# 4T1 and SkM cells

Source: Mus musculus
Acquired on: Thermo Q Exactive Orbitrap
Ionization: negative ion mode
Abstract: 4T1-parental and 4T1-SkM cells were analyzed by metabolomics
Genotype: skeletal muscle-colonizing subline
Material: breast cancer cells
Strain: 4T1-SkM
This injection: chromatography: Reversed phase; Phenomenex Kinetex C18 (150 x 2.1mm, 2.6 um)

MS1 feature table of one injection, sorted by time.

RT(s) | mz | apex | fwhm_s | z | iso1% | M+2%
54 | 164.038 | 2.8e4 | 3 | - | - | -
54 | 171.001 | 7.6e3 | 5 | - | - | -
54 | 126.018 | 7.0e3 | 5 | - | - | -
54 | 176.969 | 2.6e4 | 23 | - | - | -
54 | 302.963 | 1.6e4 | 5 | - | - | -
54 | 187.009 | 1.1e4 | 8 | - | - | -
54 | 238.969 | 8.7e3 | 7 | - | - | -
54 | 108.900 | 7.4e3 | 4 | - | - | -
55 | 266.062 | 1.0e5 | 3 | - | - | -
55 | 212.090 | 7.7e4 | 3 | - | - | -
55 | 279.016 | 7.1e4 | 2 | - | - | -
55 | 250.046 | 5.1e4 | 3 | - | - | -
55 | 202.987 | 4.1e4 | 6 | - | - | -
55 | 176.949 | 3.8e4 | 15 | - | - | -
55 | 256.033 | 3.7e4 | 2 | - | - | -
55 | 334.050 | 3.7e4 | 3 | - | - | -
55 | 268.987 | 3.6e4 | 2 | - | - | -
55 | 278.018 | 3.5e4 | 2 | - | - | -
55 | 258.958 | 3.1e4 | 2 | - | - | -
55 | 292.034 | 2.6e4 | 2 | - | - | -
55 | 324.021 | 2.4e4 | 2 | - | - | -
55 | 196.915 | 2.2e4 | 7 | - | - | -
55 | 293.031 | 2.2e4 | 1 | - | - | -
55 | 318.033 | 2.1e4 | 2 | - | - | -
55 | 347.003 | 2.0e4 | 2 | - | - | -
55 | 217.003 | 1.9e4 | 6 | - | - | -
55 | 214.048 | 1.9e4 | 2 | - | - | -
55 | 280.078 | 1.9e4 | 2 | - | - | -
55 | 303.961 | 1.8e4 | 6 | - | - | -
55 | 260.955 | 1.7e4 | 2 | - | - | -
55 | 267.989 | 1.7e4 | 2 | - | - | -
55 | 346.005 | 1.6e4 | 2 | - | - | -
55 | 128.071 | 1.6e4 | 6 | - | - | -
55 | 280.013 | 1.6e4 | 2 | - | - | -
55 | 211.929 | 1.5e4 | 8 | - | - | -
55 | 218.959 | 1.5e4 | 4 | - | - | -
55 | 204.943 | 1.4e4 | 7 | - | - | -
55 | 258.031 | 1.3e4 | 3 | - | - | -
55 | 178.965 | 1.2e4 | 7 | - | - | -
55 | 402.037 | 1.1e4 | 2 | - | - | -
55 | 228.064 | 1.1e4 | 4 | - | - | -
55 | 313.992 | 1.1e4 | 2 | - | - | -
55 | 232.975 | 1.1e4 | 4 | - | - | -
55 | 172.027 | 1.0e4 | 30 | - | - | -
55 | 161.936 | 1.0e4 | 10 | - | - | -
55 | 223.020 | 1.0e4 | 11 | - | - | -
55 | 152.925 | 9.4e3 | 14 | - | - | -
55 | 210.937 | 9.3e3 | 38 | - | - | -
55 | 158.081 | 9.0e3 | 4 | - | - | -
55 | 80.024 | 7.6e3 | 48 | - | - | -
55 | 188.883 | 7.4e3 | 4 | - | - | -
55 | 212.927 | 7.1e3 | 4 | - | - | -
55 | 120.019 | 6.6e3 | 48 | - | - | -
55 | 131.083 | 1.8e4 | 2 | - | - | -
55 | 357.933 | 1.3e4 | 10 | - | - | -
56 | 237.088 | 3.7e4 | 2 | - | - | -
56 | 229.019 | 1.3e4 | 4 | - | - | -
56 | 148.938 | 8.6e3 | 22 | - | - | -
56 | 152.905 | 8.3e3 | 15 | - | - | -
56 | 267.898 | 7.6e3 | 5 | - | - | -
56 | 268.942 | 7.3e3 | 5 | - | - | -
56 | 279.917 | 6.3e3 | 3 | - | - | -
56 | 131.034 | 3.6e4 | 2 | - | - | -
56 | 150.909 | 3.2e4 | 11 | - | - | -
56 | 129.870 | 2.1e4 | 10 | - | - | -
56 | 265.901 | 2.1e4 | 13 | - | - | -
56 | 119.961 | 1.6e4 | 7 | - | - | -
56 | 144.066 | 1.5e4 | 4 | - | - | -
56 | 290.943 | 1.3e4 | 6 | - | - | -
56 | 155.920 | 1.3e4 | 20 | - | - | -
56 | 256.959 | 1.0e4 | 4 | - | - | -
56 | 99.007 | 9.5e3 | 3 | - | - | -
56 | 259.848 | 6.9e3 | 10 | - | - | -
56 | 280.898 | 6.9e3 | 8 | - | - | -
57 | 201.124 | 5.9e4 | 3 | - | - | -
57 | 222.955 | 5.7e4 | 18 | - | - | -
57 | 153.923 | 4.2e4 | 14 | - | - | -
57 | 178.972 | 4.0e4 | 26 | - | - | -
57 | 289.945 | 3.7e4 | 7 | - | - | -
57 | 288.948 | 3.2e4 | 7 | - | - | -
57 | 267.880 | 2.7e4 | 15 | - | - | -
57 | 276.927 | 2.2e4 | 6 | - | - | -
57 | 246.960 | 2.2e4 | 12 | - | - | -
57 | 151.951 | 2.1e4 | 19 | - | - | -
57 | 318.512 | 2.1e4 | 5 | - | - | -
57 | 106.927 | 1.8e4 | 9 | - | - | -
57 | 213.908 | 1.6e4 | 21 | - | - | -
57 | 212.910 | 1.5e4 | 22 | - | - | -
57 | 356.935 | 1.5e4 | 6 | - | - | -
57 | 156.990 | 1.5e4 | 17 | - | - | -
57 | 89.924 | 1.4e4 | 21 | - | - | -
57 | 191.860 | 1.3e4 | 6 | - | - | -
57 | 200.890 | 1.2e4 | 33 | - | - | -
57 | 210.931 | 1.2e4 | 7 | - | - | -
57 | 334.870 | 1.2e4 | 13 | - | - | -
57 | 360.971 | 1.1e4 | 7 | - | - | -
57 | 268.878 | 1.0e4 | 13 | - | - | -
57 | 344.914 | 9.5e3 | 11 | - | - | -
57 | 258.850 | 8.9e3 | 6 | - | - | -
57 | 224.953 | 8.3e3 | 14 | - | - | -
57 | 247.822 | 7.7e3 | 8 | - | - | -
57 | 304.853 | 7.5e3 | 2 | - | - | -
57 | 91.920 | 7.3e3 | 13 | - | - | -
57 | 138.914 | 7.2e3 | 7 | - | - | -
57 | 324.841 | 6.6e3 | 10 | - | - | -
57 | 266.899 | 6.4e3 | 3 | - | - | -
57 | 280.874 | 6.2e3 | 2 | - | - | -
57 | 160.953 | 6.0e3 | 3 | - | - | -
57 | 103.959 | 5.3e3 | 3 | - | - | -
57 | 293.114 | 8.7e4 | 2 | - | - | -
57 | 426.022 | 8.0e4 | 18 | - | - | -
57 | 275.930 | 7.0e4 | 11 | - | - | -
57 | 199.892 | 4.9e4 | 32 | - | - | -
57 | 189.863 | 3.6e4 | 25 | - | - | -
57 | 338.989 | 3.2e4 | 19 | - | - | -
57 | 448.004 | 1.0e4 | 4 | - | - | -
57 | 180.930 | 1.0e4 | 13 | - | - | -
57 | 130.878 | 9.6e3 | 10 | - | - | -
57 | 313.886 | 7.9e3 | 13 | - | - | -
57 | 186.929 | 7.2e3 | 6 | - | - | -
57 | 192.858 | 5.8e3 | 12 | - | - | -
57 | 141.054 | 5.7e3 | 3 | - | - | -
58 | 117.054 | 3.1e4 | 6 | - | - | -
58 | 157.050 | 9.4e3 | 4 | - | - | -
58 | 276.884 | 9.1e3 | 8 | - | - | -
59 | 145.050 | 5.4e4 | 3 | - | - | -
59 | 236.977 | 9.6e3 | 31 | - | - | -
59 | 194.967 | 6.1e3 | 4 | - | - | -
59 | 216.919 | 5.4e3 | 9 | - | - | -
59 | 325.032 | 9.3e4 | 2 | - | - | -
59 | 382.550 | 7.8e4 | 5 | 2 | 27 | -
59 | 365.050 | 7.8e4 | 2 | - | - | -
59 | 403.048 | 5.0e4 | 2 | - | - | -
59 | 305.047 | 4.9e4 | 2 | - | - | -
59 | 393.020 | 3.2e4 | 2 | - | - | -
59 | 346.056 | 2.1e4 | 3 | - | - | -
59 | 442.017 | 1.5e4 | 19 | - | - | -
59 | 166.974 | 1.3e4 | 16 | - | - | -
59 | 90.922 | 6.5e3 | 45 | - | - | -
59 | 393.541 | 5.8e3 | 4 | - | - | -
60 | 350.072 | 2.9e4 | 2 | - | - | -
61 | 201.124 | 4.9e4 | 2 | - | - | -
61 | 130.956 | 8.5e3 | 21 | - | - | -
62 | 206.967 | 1.2e4 | 19 | - | - | -
62 | 403.555 | 8.4e3 | 5 | - | - | -
62 | 208.983 | 5.8e3 | 4 | - | - | -
62 | 126.889 | 5.7e3 | 4 | - | - | -
62 | 158.081 | 2.2e4 | 4 | - | - | -
62 | 255.096 | 2.2e4 | 2 | - | - | -
62 | 168.990 | 1.2e4 | 23 | - | - | -
62 | 427.026 | 1.1e4 | 16 | - | - | -
62 | 257.819 | 4.3e3 | 3 | - | - | -
63 | 292.130 | 3.2e4 | 2 | - | - | -
63 | 313.863 | 7.9e3 | 23 | - | - | -
63 | 336.887 | 7.1e3 | 9 | - | - | -
63 | 104.928 | 5.4e3 | 10 | - | - | -
63 | 292.167 | 1.7e4 | 3 | - | - | -
63 | 165.006 | 4.8e3 | 29 | - | - | -
64 | 134.046 | 8.2e4 | 3 | - | - | -
64 | 168.066 | 7.0e4 | 4 | 1 | 10 | -
64 | 116.920 | 5.1e3 | 9 | - | - | -
64 | 383.114 | 5.7e4 | 2 | - | - | -
64 | 184.985 | 5.2e4 | 32 | - | - | -
64 | 176.935 | 2.9e4 | 31 | - | - | -
64 | 159.065 | 2.6e4 | 2 | - | - | -
64 | 279.135 | 1.3e4 | 2 | - | - | -
64 | 150.055 | 9.1e3 | 4 | - | - | -
64 | 311.897 | 5.6e3 | 8 | - | - | -
64 | 141.066 | 5.6e3 | 4 | - | - | -
64 | 327.878 | 5.6e3 | 16 | - | - | -
64 | 191.057 | 5.5e3 | 5 | - | - | -
64 | 135.055 | 5.0e3 | 17 | - | - | -
65 | 265.119 | 4.1e4 | 2 | - | - | -
65 | 156.899 | 9.8e3 | 40 | - | - | -
65 | 158.089 | 3.9e3 | 5 | - | - | -
65 | 153.867 | 1.1e4 | 10 | - | - | -
65 | 129.870 | 9.0e3 | 6 | - | - | -
65 | 176.883 | 5.7e3 | 7 | - | - | -
65 | 157.051 | 4.2e3 | 10 | - | - | -
66 | 171.065 | 2.3e4 | 3 | - | - | -
66 | 123.979 | 1.2e4 | 31 | - | - | -
66 | 128.045 | 1.0e4 | 18 | - | - | -
66 | 227.140 | 9.2e3 | 2 | - | - | -
66 | 195.810 | 6.5e3 | 7 | - | - | -
66 | 205.072 | 5.7e3 | 39 | - | - | -
66 | 167.056 | 5.6e3 | 16 | - | - | -
66 | 220.965 | 8.5e3 | 20 | - | - | -
66 | 144.945 | 4.2e3 | 7 | - | - | -
66 | 218.959 | 4.1e3 | 7 | - | - | -
67 | 91.029 | 6.9e4 | 16 | - | - | -
67 | 155.902 | 2.7e4 | 35 | - | - | -
67 | 76.957 | 8.1e3 | 14 | - | - | -
67 | 176.909 | 7.5e3 | 21 | - | - | -
67 | 197.807 | 6.9e3 | 8 | - | - | -
67 | 98.954 | 4.1e3 | 4 | - | - | -
67 | 191.019 | 3.3e4 | 32 | - | - | -
67 | 130.058 | 1.5e4 | 3 | - | - | -
67 | 159.893 | 1.4e4 | 30 | - | - | -
67 | 142.948 | 1.3e4 | 13 | - | - | -
67 | 118.950 | 1.2e4 | 24 | - | - | -
67 | 98.965 | 7.8e3 | 35 | - | - | -
67 | 280.898 | 6.2e3 | 9 | - | - | -
68 | 196.894 | 2.2e4 | 36 | - | - | -
68 | 301.907 | 5.2e3 | 20 | - | - | -
68 | 189.881 | 4.4e3 | 4 | - | - | -
68 | 127.039 | 4.5e4 | 2 | - | - | -
68 | 83.049 | 1.2e4 | 2 | - | - | -
68 | 151.061 | 5.7e3 | 12 | - | - | -
69 | 121.030 | 9.1e3 | 14 | - | - | -
69 | 233.919 | 8.9e3 | 37 | - | - | -
70 | 107.925 | 1.0e4 | 49 | - | - | -
70 | 344.183 | 8.9e3 | 2 | - | - | -
70 | 145.873 | 8.3e3 | 16 | - | - | -
70 | 87.044 | 4.6e4 | 43 | - | - | -
70 | 505.988 | 1.9e4 | 28 | - | - | -
70 | 162.892 | 1.9e4 | 33 | - | - | -
70 | 236.887 | 9.7e3 | 33 | - | - | -
70 | 161.936 | 6.8e3 | 34 | - | - | -
70 | 221.963 | 5.1e3 | 33 | - | - | -
70 | 160.976 | 4.0e3 | 8 | - | - | -
71 | 135.894 | 4.9e4 | 32 | - | - | -
71 | 98.035 | 2.2e4 | 50 | - | - | -
71 | 132.899 | 2.1e4 | 34 | - | - | -
71 | 158.892 | 8.3e3 | 28 | - | - | -
71 | 208.921 | 8.1e3 | 18 | - | - | -
71 | 448.004 | 5.1e3 | 5 | - | - | -
71 | 138.018 | 4.6e3 | 11 | - | - | -
71 | 165.040 | 4.5e3 | 8 | - | - | -
71 | 527.970 | 4.4e3 | 7 | - | - | -
71 | 118.925 | 1.8e4 | 14 | - | - | -
71 | 150.888 | 1.3e4 | 21 | - | - | -
71 | 146.035 | 7.2e3 | 47 | - | - | -
71 | 213.149 | 4.9e3 | 6 | - | - | -
71 | 264.952 | 4.7e3 | 8 | - | - | -
71 | 114.055 | 4.3e3 | 32 | - | - | -
71 | 154.050 | 3.6e3 | 5 | - | - | -
71 | 139.014 | 3.4e3 | 5 | - | - | -
72 | 91.029 | 6.9e4 | 3 | - | - | -
72 | 140.034 | 7.0e3 | 42 | - | - | -
72 | 221.067 | 3.9e3 | 6 | - | - | -
72 | 115.001 | 3.8e3 | 5 | - | - | -
72 | 92.973 | 3.7e3 | 4 | - | - | -
72 | 209.045 | 6.6e4 | 2 | - | - | -
72 | 74.960 | 1.9e4 | 21 | - | - | -
72 | 160.892 | 1.3e4 | 32 | - | - | -
72 | 112.998 | 4.8e3 | 8 | - | - | -
72 | 120.923 | 4.6e3 | 4 | - | - | -
72 | 94.003 | 4.1e3 | 7 | - | - | -
73 | 235.108 | 3.6e4 | 3 | - | - | -
73 | 251.104 | 4.2e4 | 2 | - | - | -
73 | 482.961 | 6.7e3 | 29 | - | - | -
74 | 178.050 | 2.4e4 | 2 | - | - | -
74 | 116.053 | 8.3e3 | 57 | - | - | -
74 | 173.081 | 5.1e4 | 2 | - | - | -
74 | 152.977 | 4.3e4 | 37 | - | - | -
74 | 218.949 | 1.5e4 | 23 | - | - | -
74 | 194.056 | 7.1e3 | 41 | - | - | -
74 | 129.869 | 4.6e3 | 2 | - | - | -
74 | 91.920 | 4.4e3 | 28 | - | - | -
74 | 157.871 | 3.8e3 | 5 | - | - | -
75 | 101.034 | 3.6e4 | 49 | - | - | -
75 | 157.061 | 1.6e4 | 60 | - | - | -
75 | 137.054 | 9.3e3 | 48 | - | - | -
75 | 146.960 | 7.9e3 | 38 | - | - | -
75 | 152.938 | 6.5e3 | 23 | - | - | -
75 | 158.056 | 4.5e3 | 5 | - | - | -
75 | 145.024 | 3.7e3 | 4 | - | - | -
75 | 154.974 | 3.6e3 | 7 | - | - | -
75 | 118.926 | 1.9e4 | 4 | - | - | -
75 | 156.894 | 1.2e4 | 34 | - | - | -
75 | 214.905 | 6.9e3 | 25 | - | - | -
75 | 88.011 | 5.5e3 | 36 | - | - | -
75 | 158.006 | 4.4e3 | 15 | - | - | -
76 | 172.097 | 9.4e4 | 2 | - | - | -
76 | 300.047 | 2.3e4 | 2 | - | - | -
76 | 96.019 | 1.2e4 | 54 | - | - | -
76 | 326.018 | 1.1e4 | 2 | - | - | -
76 | 161.893 | 8.4e3 | 32 | - | - | -
76 | 162.930 | 8.3e3 | 17 | - | - | -
76 | 135.970 | 5.1e3 | 2 | - | - | -
76 | 104.928 | 4.0e3 | 9 | - | - | -
77 | 147.044 | 9.6e4 | 3 | - | - | -
77 | 95.024 | 8.8e4 | 50 | - | - | -
77 | 91.029 | 6.9e4 | 16 | - | - | -
77 | 222.030 | 5.1e4 | 2 | - | - | -
77 | 204.064 | 5.1e4 | 2 | - | - | -
77 | 180.066 | 3.8e4 | 2 | - | - | -
77 | 284.031 | 3.3e4 | 2 | - | - | -
77 | 313.000 | 2.5e4 | 2 | - | - | -
77 | 246.075 | 2.3e4 | 2 | - | - | -
77 | 214.072 | 2.0e4 | 2 | - | - | -
77 | 248.054 | 1.9e4 | 2 | - | - | -
77 | 224.027 | 1.5e4 | 2 | - | - | -
77 | 194.905 | 1.5e4 | 27 | - | - | -
77 | 272.052 | 1.5e4 | 2 | - | - | -
77 | 312.002 | 1.4e4 | 2 | - | - | -
77 | 196.061 | 1.2e4 | 2 | - | - | -
77 | 138.979 | 4.9e3 | 10 | - | - | -
77 | 200.067 | 4.8e3 | 28 | - | - | -
77 | 200.954 | 4.6e3 | 19 | - | - | -
77 | 129.869 | 4.2e3 | 11 | - | - | -
77 | 157.050 | 3.8e3 | 9 | - | - | -
77 | 114.038 | 9.8e3 | 51 | - | - | -
77 | 164.894 | 8.8e3 | 26 | - | - | -
77 | 105.029 | 7.6e3 | 28 | - | - | -
77 | 112.014 | 5.7e3 | 35 | - | - | -
77 | 188.980 | 4.4e3 | 17 | - | - | -
78 | 185.081 | 9.4e3 | 4 | - | - | -
78 | 73.015 | 7.4e3 | 41 | - | - | -
78 | 114.030 | 7.2e3 | 43 | - | - | -
78 | 174.946 | 2.7e4 | 36 | - | - | -
78 | 166.993 | 9.9e3 | 36 | - | - | -
78 | 84.021 | 8.4e3 | 49 | - | - | -
78 | 104.017 | 8.4e3 | 54 | - | - | -
78 | 232.921 | 5.9e3 | 35 | - | - | -
78 | 92.973 | 4.0e3 | 4 | - | - | -
79 | 245.898 | 5.5e3 | 13 | - | - | -
79 | 311.897 | 5.4e3 | 28 | - | - | -
79 | 187.062 | 4.8e3 | 11 | - | - | -
79 | 264.952 | 4.2e3 | 14 | - | - | -
79 | 221.093 | 1.9e4 | 4 | - | - | -
79 | 140.071 | 4.8e3 | 7 | - | - | -
79 | 167.070 | 3.2e3 | 7 | - | - | -
80 | 132.945 | 2.4e4 | 10 | - | - | -
80 | 189.016 | 1.4e4 | 2 | - | - | -
80 | 73.039 | 1.2e4 | 49 | - | - | -
80 | 154.050 | 4.3e3 | 3 | - | - | -
80 | 118.926 | 2.1e4 | 8 | - | - | -
81 | 214.939 | 6.3e3 | 27 | - | - | -
81 | 235.109 | 2.2e4 | 3 | - | - | -
81 | 165.931 | 1.3e4 | 38 | - | - | -
81 | 238.911 | 4.6e3 | 9 | - | - | -
81 | 199.919 | 4.2e3 | 11 | - | - | -
81 | 76.011 | 3.7e3 | 8 | - | - | -
81 | 208.983 | 3.6e3 | 4 | - | - | -
81 | 109.941 | 3.6e3 | 8 | - | - | -
82 | 108.923 | 6.5e3 | 41 | - | - | -
82 | 116.042 | 4.0e3 | 7 | - | - | -
82 | 246.937 | 3.8e3 | 14 | - | - | -
82 | 144.044 | 3.5e3 | 4 | - | - | -
82 | 153.913 | 3.3e3 | 6 | - | - | -
82 | 65.013 | 2.3e4 | 51 | - | - | -
82 | 278.115 | 1.1e4 | 2 | - | - | -
82 | 118.013 | 6.3e3 | 38 | - | - | -
82 | 190.954 | 5.7e3 | 29 | - | - | -
82 | 147.040 | 4.4e3 | 4 | - | - | -
82 | 147.067 | 4.0e3 | 3 | - | - | -
82 | 108.027 | 3.8e3 | 4 | - | - | -
82 | 163.039 | 3.7e3 | 5 | - | - | -
82 | 167.045 | 3.7e3 | 4 | - | - | -
83 | 182.056 | 7.9e3 | 49 | - | - | -
83 | 135.956 | 7.1e3 | 32 | - | - | -
83 | 130.094 | 6.1e3 | 27 | - | - | -
83 | 188.022 | 4.0e3 | 13 | - | - | -
83 | 229.155 | 5.0e3 | 3 | - | - | -
83 | 194.967 | 4.0e3 | 4 | - | - | -
83 | 131.035 | 3.8e3 | 5 | - | - | -
83 | 97.028 | 3.8e3 | 6 | - | - | -
84 | 206.897 | 7.1e3 | 36 | - | - | -
84 | 247.935 | 5.5e3 | 34 | - | - | -
84 | 194.929 | 4.0e3 | 7 | - | - | -
84 | 129.004 | 3.2e3 | 4 | - | - | -
84 | 180.951 | 3.0e3 | 4 | - | - | -
84 | 159.065 | 4.1e4 | 2 | - | - | -
84 | 320.173 | 7.7e3 | 5 | - | - | -
84 | 93.946 | 5.2e3 | 25 | - | - | -
84 | 196.921 | 3.3e3 | 6 | - | - | -
84 | 118.968 | 3.2e3 | 5 | - | - | -
84 | 171.040 | 3.2e3 | 8 | - | - | -
84 | 192.964 | 3.0e3 | 5 | - | - | -
85 | 136.961 | 1.2e4 | 30 | - | - | -
85 | 129.018 | 3.6e3 | 7 | - | - | -
85 | 147.019 | 3.1e3 | 4 | - | - | -
85 | 121.941 | 9.2e3 | 37 | - | - | -
85 | 241.217 | 6.1e3 | 24 | - | - | -
85 | 138.018 | 4.9e3 | 10 | - | - | -
85 | 124.014 | 4.5e3 | 23 | - | - | -
85 | 144.974 | 3.1e3 | 3 | - | - | -
86 | 211.133 | 3.5e3 | 5 | - | - | -
86 | 287.089 | 1.8e4 | 2 | - | - | -
86 | 241.083 | 1.6e4 | 2 | - | - | -
86 | 145.923 | 3.5e3 | 7 | - | - | -
87 | 137.023 | 2.8e4 | 3 | - | - | -
87 | 97.003 | 5.2e3 | 33 | - | - | -
87 | 115.000 | 4.0e3 | 10 | - | - | -
87 | 100.963 | 3.9e3 | 8 | - | - | -
87 | 218.959 | 3.8e3 | 11 | - | - | -
87 | 167.070 | 3.4e3 | 5 | - | - | -
87 | 257.925 | 1.4e4 | 29 | - | - | -
87 | 106.013 | 6.8e3 | 40 | - | - | -
87 | 169.122 | 4.2e3 | 9 | - | - | -
87 | 262.976 | 3.6e3 | 7 | - | - | -
87 | 180.041 | 2.9e3 | 7 | - | - | -
88 | 118.926 | 1.9e4 | 13 | - | - | -
89 | 91.029 | 6.1e4 | 2 | - | - | -
89 | 227.165 | 3.7e3 | 12 | - | - | -
89 | 116.024 | 3.3e3 | 11 | - | - | -
90 | 222.120 | 3.0e3 | 6 | - | - | -
90 | 172.957 | 1.5e4 | 29 | - | - | -
90 | 176.983 | 6.4e3 | 27 | - | - | -
